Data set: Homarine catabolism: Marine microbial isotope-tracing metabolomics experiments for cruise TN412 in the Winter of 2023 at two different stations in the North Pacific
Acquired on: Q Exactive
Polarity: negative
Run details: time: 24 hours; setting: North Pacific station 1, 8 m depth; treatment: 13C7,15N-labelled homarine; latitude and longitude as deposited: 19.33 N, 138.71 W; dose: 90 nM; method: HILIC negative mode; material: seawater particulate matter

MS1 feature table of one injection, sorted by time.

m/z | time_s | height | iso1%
107.024 | 1163 | 4.9e4 | -
65.997 | 1163 | 4.4e4 | -
175.062 | 1163 | 3.0e4 | -
111.019 | 1164 | 2.6e4 | -
66.009 | 1165 | 5.3e4 | -
150.067 | 1165 | 5.2e4 | -
114.019 | 1165 | 3.5e4 | -
115.920 | 1166 | 4.1e4 | -
152.983 | 1166 | 3.4e4 | -
116.959 | 1167 | 1.9e4 | -
61.004 | 1168 | 6.5e4 | -
61.003 | 1168 | 5.7e4 | -
210.059 | 1170 | 8.2e4 | -
212.132 | 1171 | 4.2e4 | -
82.960 | 1171 | 4.1e4 | -
61.036 | 1172 | 7.2e4 | -
61.027 | 1172 | 6.3e4 | -
61.010 | 1172 | 4.6e4 | -
228.070 | 1172 | 3.7e4 | -
87.019 | 1172 | 3.5e4 | -
256.236 | 1172 | 3.5e4 | -
71.013 | 1173 | 4.5e4 | -
140.965 | 1173 | 4.1e4 | -
93.008 | 1174 | 4.3e4 | -
157.011 | 1174 | 3.6e4 | -
143.915 | 1176 | 3.1e4 | -
112.998 | 1177 | 4.0e4 | -
252.999 | 1177 | 3.3e4 | -
196.931 | 1177 | 2.8e4 | -
211.279 | 1178 | 3.1e4 | -
151.039 | 1178 | 3.0e4 | -
165.019 | 1178 | 2.9e4 | -
300.905 | 1179 | 2.3e4 | -
234.945 | 1180 | 4.4e4 | -
212.876 | 1180 | 3.0e4 | -
214.081 | 1181 | 1.3e5 | -
328.925 | 1181 | 5.2e4 | -
292.917 | 1181 | 3.9e4 | -
224.930 | 1181 | 3.1e4 | -
107.035 | 1182 | 1.9e5 | -
